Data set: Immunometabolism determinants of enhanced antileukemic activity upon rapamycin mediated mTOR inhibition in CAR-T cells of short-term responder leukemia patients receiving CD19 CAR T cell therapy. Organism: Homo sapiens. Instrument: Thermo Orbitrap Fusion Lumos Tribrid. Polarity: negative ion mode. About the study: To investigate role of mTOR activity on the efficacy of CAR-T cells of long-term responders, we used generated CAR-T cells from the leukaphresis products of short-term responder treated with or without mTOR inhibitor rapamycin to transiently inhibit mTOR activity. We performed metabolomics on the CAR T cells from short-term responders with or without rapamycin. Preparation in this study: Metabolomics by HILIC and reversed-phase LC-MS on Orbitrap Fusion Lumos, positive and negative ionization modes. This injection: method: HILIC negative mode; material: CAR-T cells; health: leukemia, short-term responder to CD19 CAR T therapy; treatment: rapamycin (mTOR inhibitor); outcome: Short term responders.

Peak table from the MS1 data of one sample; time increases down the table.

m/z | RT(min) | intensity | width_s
159.1027 | 2.17 | 1.2e5 | 21
159.0663 | 2.18 | 1.9e5 | 71
222.1581 | 2.18 | 1.1e5 | 332
133.9917 | 2.18 | 1.1e5 | 18
217.0539 | 2.18 | 5.5e4 | 18
114.9206 | 2.19 | 4.9e4 | 8
758.5805 | 2.21 | 1.0e5 | 6
305.9868 | 2.21 | 6.2e4 | 69
698.5591 | 2.21 | 5.3e4 | 6
156.9447 | 2.22 | 5.4e5 | 244
195.0493 | 2.22 | 1.8e5 | 40
214.1448 | 2.23 | 1.3e5 | 9
221.0820 | 2.23 | 5.7e4 | 22
158.9465 | 2.24 | 9.0e4 | 11
173.0042 | 2.24 | 6.8e4 | 70
275.1499 | 2.24 | 5.6e4 | 12
112.0153 | 2.25 | 1.5e5 | 33
136.9912 | 2.25 | 1.4e5 | 81
125.0357 | 2.25 | 6.0e4 | 17
401.0338 | 2.25 | 5.6e4 | 21
229.1445 | 2.26 | 1.3e5 | 29
365.2674 | 2.27 | 1.7e5 | 75
76.9700 | 2.27 | 1.2e5 | 219
327.1805 | 2.27 | 1.2e5 | 213
203.9731 | 2.27 | 1.1e5 | 195
485.0002 | 2.27 | 8.6e4 | 76
351.2206 | 2.27 | 6.9e4 | 78
254.0306 | 2.27 | 4.7e4 | 6
737.5381 | 2.27 | 4.7e4 | 9
232.9247 | 2.28 | 1.9e5 | 72
115.0260 | 2.28 | 8.0e4 | 46
329.1525 | 2.28 | 6.5e4 | 67
116.9342 | 2.29 | 1.3e5 | 3
114.9206 | 2.31 | 5.0e4 | 5
217.1081 | 2.31 | 4.8e4 | 68
174.9540 | 2.31 | 4.4e4 | 24
761.5828 | 2.35 | 2.0e5 | 85
285.8880 | 2.35 | 1.5e5 | 105
328.1683 | 2.35 | 5.8e4 | 80
452.4111 | 2.35 | 5.2e4 | 16
110.0248 | 2.35 | 5.1e4 | 93
172.0979 | 2.35 | 5.0e4 | 72
352.2131 | 2.36 | 1.9e5 | 334
375.1791 | 2.36 | 9.9e4 | 75
113.9943 | 2.36 | 9.4e4 | 104
288.0096 | 2.37 | 1.0e5 | 9
116.9724 | 2.37 | 9.2e4 | 63
317.1606 | 2.37 | 5.2e4 | 86
238.9129 | 2.37 | 4.7e4 | 46
94.9807 | 2.38 | 5.0e5 | 73
116.9334 | 2.39 | 1.7e5 | 35
158.9466 | 2.39 | 8.4e4 | 19
340.2034 | 2.40 | 1.3e5 | 222
264.9403 | 2.40 | 6.8e4 | 82
323.9612 | 2.41 | 9.4e4 | 78
762.5863 | 2.42 | 9.7e4 | 73
353.2161 | 2.42 | 6.1e4 | 75
249.1860 | 2.42 | 5.8e4 | 80
269.0821 | 2.42 | 4.6e4 | 7
118.9269 | 2.44 | 3.4e5 | 188
112.9811 | 2.44 | 9.5e4 | 17
116.9236 | 2.44 | 8.6e4 | 17
257.1759 | 2.44 | 6.7e4 | 56
239.0671 | 2.44 | 6.2e4 | 281
112.0405 | 2.44 | 5.1e4 | 332
179.0544 | 2.45 | 4.7e5 | 47
299.1865 | 2.45 | 5.0e4 | 50
225.0077 | 2.45 | 4.6e4 | 6
112.9819 | 2.46 | 9.3e4 | 8
114.9206 | 2.46 | 6.1e4 | 12
419.2571 | 2.47 | 8.0e4 | 9
158.9331 | 2.47 | 6.8e4 | 10
180.0577 | 2.50 | 4.6e4 | 12
132.9294 | 2.51 | 9.1e4 | 33
221.0307 | 2.51 | 7.0e4 | 75
112.9922 | 2.53 | 8.9e4 | 5
118.9328 | 2.54 | 1.1e5 | 128
257.0780 | 2.55 | 5.0e4 | 10
255.1966 | 2.56 | 6.6e4 | 75
172.0881 | 2.56 | 5.6e4 | 41
283.1917 | 2.56 | 4.9e4 | 184
278.1847 | 2.56 | 4.6e4 | 72
187.0976 | 2.57 | 1.2e5 | 77
127.8974 | 2.57 | 1.1e5 | 38
214.8327 | 2.57 | 9.4e4 | 33
158.9464 | 2.57 | 8.5e4 | 14
114.9205 | 2.57 | 7.0e4 | 5
788.5242 | 2.57 | 5.8e4 | 33
288.0292 | 2.57 | 4.7e4 | 11
147.9466 | 2.58 | 5.4e5 | 44
130.9312 | 2.58 | 2.0e5 | 38
243.1602 | 2.58 | 1.3e5 | 35
288.0095 | 2.58 | 9.2e4 | 10
287.9698 | 2.58 | 6.8e4 | 14
201.9575 | 2.59 | 4.3e5 | 283
180.9568 | 2.59 | 3.1e5 | 47
159.8868 | 2.59 | 5.7e4 | 35
391.2257 | 2.59 | 5.6e4 | 7
112.0235 | 2.59 | 4.8e4 | 8
182.9972 | 2.59 | 4.3e4 | 13
159.0299 | 2.59 | 7.1e4 | 41
221.8005 | 2.60 | 1.5e5 | 35
212.8347 | 2.60 | 8.9e4 | 34
114.9206 | 2.60 | 8.2e4 | 18
132.8679 | 2.61 | 5.8e5 | 40
116.9337 | 2.61 | 2.0e5 | 8
136.8629 | 2.61 | 1.8e5 | 36
182.9550 | 2.61 | 1.5e5 | 45
225.7960 | 2.61 | 1.3e5 | 35
158.0612 | 2.61 | 1.1e5 | 24
245.8450 | 2.61 | 7.7e4 | 36
217.0118 | 2.61 | 4.5e4 | 13
462.1357 | 2.61 | 4.4e4 | 44
145.0870 | 2.62 | 9.2e4 | 33
136.9670 | 2.62 | 7.5e4 | 49
149.9447 | 2.63 | 2.6e5 | 44
103.9567 | 2.63 | 2.3e5 | 42
112.9818 | 2.64 | 9.4e4 | 9
285.2073 | 2.65 | 8.7e4 | 207
163.9415 | 2.65 | 8.1e4 | 37
786.5095 | 2.65 | 5.8e4 | 27
255.1239 | 2.65 | 4.7e4 | 37
180.0416 | 2.66 | 5.6e4 | 58
117.0193 | 2.67 | 2.7e5 | 95
202.9576 | 2.67 | 6.1e4 | 137
124.1219 | 2.67 | 5.0e4 | 18
217.0625 | 2.67 | 4.3e4 | 4
105.0194 | 2.67 | 4.3e4 | 24
147.0299 | 2.68 | 3.8e5 | 31
227.1290 | 2.68 | 1.0e5 | 29
116.9308 | 2.68 | 9.7e4 | 14
349.1061 | 2.68 | 8.3e4 | 13
764.5243 | 2.68 | 6.3e4 | 49
296.0824 | 2.68 | 5.0e4 | 13
341.2698 | 2.68 | 4.7e4 | 86
207.0510 | 2.69 | 5.1e5 | 27
227.0925 | 2.69 | 8.2e4 | 41
114.9363 | 2.70 | 3.1e5 | 115
356.1037 | 2.70 | 1.1e5 | 11
112.9916 | 2.70 | 8.7e4 | 3
144.0666 | 2.70 | 7.8e4 | 74
136.0405 | 2.70 | 4.5e4 | 22
134.8653 | 2.71 | 4.3e5 | 37
125.8999 | 2.71 | 2.9e5 | 38
150.0561 | 2.71 | 2.7e5 | 18
223.7983 | 2.71 | 2.3e5 | 37
298.0150 | 2.71 | 1.4e5 | 15
169.0700 | 2.71 | 1.2e5 | 16
138.0561 | 2.71 | 6.1e4 | 20
738.5093 | 2.71 | 5.6e4 | 31
88.0147 | 2.71 | 4.6e4 | 10
149.0608 | 2.72 | 2.1e5 | 13
116.9336 | 2.72 | 2.1e5 | 13
105.9549 | 2.72 | 1.0e5 | 38
135.0601 | 2.72 | 8.7e4 | 13
122.0612 | 2.72 | 4.8e4 | 18
214.0334 | 2.72 | 4.7e4 | 10
129.0606 | 2.72 | 4.5e4 | 7
313.1295 | 2.73 | 2.0e5 | 13
247.8429 | 2.73 | 8.8e4 | 35
315.9891 | 2.73 | 4.3e4 | 7
102.0277 | 2.74 | 1.9e5 | 14
211.0588 | 2.74 | 1.4e5 | 19
209.0489 | 2.74 | 5.5e4 | 34
283.9632 | 2.74 | 5.5e4 | 66
299.9578 | 2.74 | 4.3e4 | 22
185.0036 | 2.75 | 4.8e4 | 25
144.0455 | 2.76 | 1.8e5 | 45
183.0062 | 2.76 | 1.1e5 | 29
307.1037 | 2.76 | 6.1e4 | 14
112.9893 | 2.79 | 1.4e5 | 7
116.9322 | 2.79 | 1.1e5 | 9
266.1609 | 2.80 | 8.9e4 | 15
241.0833 | 2.80 | 5.8e4 | 11
114.9341 | 2.81 | 6.0e5 | 189
750.5445 | 2.81 | 7.6e4 | 21
159.9425 | 2.82 | 1.8e5 | 222
160.9374 | 2.83 | 2.4e5 | 60
121.9719 | 2.83 | 6.5e4 | 15
740.5250 | 2.84 | 2.5e5 | 29
116.9236 | 2.84 | 9.9e4 | 11
88.0040 | 2.84 | 7.3e4 | 190
166.0145 | 2.85 | 4.5e4 | 50
312.1721 | 2.86 | 2.7e5 | 239
160.9432 | 2.86 | 1.5e5 | 194
215.1288 | 2.86 | 9.2e4 | 62
158.9331 | 2.86 | 7.1e4 | 7
256.9611 | 2.87 | 1.1e5 | 69
254.9611 | 2.87 | 5.4e4 | 77
94.9950 | 2.87 | 4.8e4 | 49
239.9703 | 2.87 | 4.6e4 | 35
133.0506 | 2.87 | 4.6e4 | 61
248.0801 | 2.88 | 2.1e5 | 110
86.0248 | 2.88 | 1.2e5 | 58
172.9579 | 2.90 | 3.2e5 | 77
114.9493 | 2.90 | 1.9e5 | 201
174.9540 | 2.90 | 4.7e4 | 24
121.0295 | 2.91 | 5.9e5 | 61
78.9189 | 2.91 | 4.6e5 | 2
112.9810 | 2.91 | 9.8e4 | 10
